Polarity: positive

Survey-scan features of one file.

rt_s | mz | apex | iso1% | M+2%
168 | 238.090 | 1.4e2 | - | -
168 | 188.109 | 1.4e2 | - | -
171 | 335.107 | 2.1e2 | - | -
171 | 353.071 | 2.0e2 | - | -
171 | 350.062 | 1.9e2 | - | -
175 | 287.998 | 1.9e2 | - | -
175 | 246.973 | 1.5e2 | 13 | 36
183 | 477.973 | 1.0e3 | - | -
183 | 342.099 | 6.0e2 | 20 | -
183 | 479.971 | 5.6e2 | - | -
183 | 180.048 | 5.0e2 | 12 | -
183 | 324.088 | 4.7e2 | - | -
183 | 162.039 | 3.0e2 | - | -
183 | 475.977 | 2.4e2 | 26 | -
183 | 395.009 | 2.2e2 | - | -
183 | 536.123 | 1.7e2 | - | -
183 | 132.047 | 1.5e2 | - | -
185 | 802.114 | 3.1e2 | 31 | 57
188 | 188.068 | 3.6e2 | 15 | -
188 | 205.095 | 2.3e2 | - | -
191 | 115.964 | 2.1e2 | - | -
193 | 143.959 | 1.5e2 | - | -
199 | 550.031 | 7.1e2 | 21 | 49
199 | 234.096 | 2.7e2 | 18 | -
199 | 308.026 | 2.0e2 | - | -
199 | 470.077 | 1.7e2 | - | -
199 | 414.149 | 2.6e3 | - | -
199 | 415.160 | 6.7e2 | - | -
199 | 907.266 | 5.0e2 | 42 | -
199 | 253.110 | 4.5e2 | - | -
199 | 416.156 | 4.3e2 | 19 | 7
199 | 381.135 | 4.3e2 | 20 | -
199 | 548.031 | 3.8e2 | 23 | -
199 | 254.103 | 3.0e2 | 13 | -
199 | 1043.141 | 2.5e2 | 44 | 71
199 | 203.128 | 2.4e2 | - | -
199 | 184.112 | 2.2e2 | - | -
199 | 467.069 | 2.0e2 | - | -
199 | 494.114 | 1.4e2 | - | -
200 | 862.217 | 1.6e2 | 48 | -
201 | 207.056 | 4.7e2 | 16 | 9
201 | 130.063 | 4.0e2 | 11 | -
201 | 504.981 | 3.3e2 | - | -
201 | 369.105 | 2.9e2 | - | -
201 | 506.980 | 1.7e2 | 26 | 34
201 | 504.984 | 3.3e2 | - | -
205 | 249.083 | 2.8e2 | - | -
211 | 143.959 | 1.5e2 | - | -
216 | 115.964 | 2.3e2 | - | -
221 | 741.213 | 3.8e3 | 37 | 11
221 | 595.158 | 1.4e3 | 30 | 7
221 | 433.106 | 9.5e2 | 24 | 5
221 | 440.143 | 1.9e2 | - | -
221 | 797.139 | 1.6e2 | - | -
221 | 197.048 | 1.6e2 | - | -
228 | 456.144 | 1.6e2 | 27 | -
229 | 308.110 | 1.5e2 | - | -
229 | 469.150 | 1.4e2 | - | -
230 | 330.026 | 4.8e2 | - | -
230 | 332.023 | 2.6e2 | - | -
232 | 399.116 | 8.0e2 | 23 | -
232 | 160.072 | 6.3e2 | 16 | -
232 | 237.065 | 5.7e2 | - | -
232 | 534.992 | 4.8e2 | 23 | 54
232 | 319.139 | 2.8e2 | 26 | -
232 | 532.992 | 1.5e2 | 32 | -
235 | 291.169 | 1.5e2 | - | -
237 | 207.135 | 4.8e2 | - | -
245 | 382.138 | 2.6e2 | - | -
246 | 303.137 | 1.9e2 | - | -
246 | 172.094 | 2.7e2 | 11 | -
248 | 193.043 | 9.5e2 | - | -
248 | 231.973 | 1.8e2 | - | -
248 | 709.047 | 1.6e2 | 34 | -
248 | 424.011 | 1.4e2 | - | -
248 | 211.059 | 1.4e2 | - | -
249 | 194.051 | 1.5e2 | - | -
251 | 236.177 | 9.0e2 | - | -
251 | 235.617 | 3.3e2 | - | -
252 | 595.154 | 3.9e3 | 31 | 8
252 | 433.108 | 5.5e2 | 22 | 6
253 | 379.048 | 2.9e2 | - | -
253 | 701.174 | 2.6e2 | - | -
253 | 231.047 | 1.7e2 | - | -
253 | 703.164 | 1.5e2 | 34 | -
253 | 340.155 | 1.9e2 | 19 | -
264 | 383.139 | 1.0e3 | 36 | 9
264 | 160.042 | 2.4e2 | - | -
264 | 365.111 | 1.9e2 | - | -
264 | 206.078 | 1.8e2 | - | -
269 | 207.135 | 3.3e2 | 16 | -
269 | 225.145 | 1.6e2 | - | -
272 | 347.163 | 3.3e2 | - | -
273 | 579.156 | 5.6e3 | - | -
273 | 433.101 | 2.9e3 | - | -
273 | 580.168 | 1.9e3 | 26 | 6
273 | 434.111 | 8.0e2 | 26 | -
273 | 530.054 | 3.9e2 | 25 | 52
273 | 676.116 | 2.3e2 | 35 | 55
273 | 571.078 | 1.6e2 | - | -
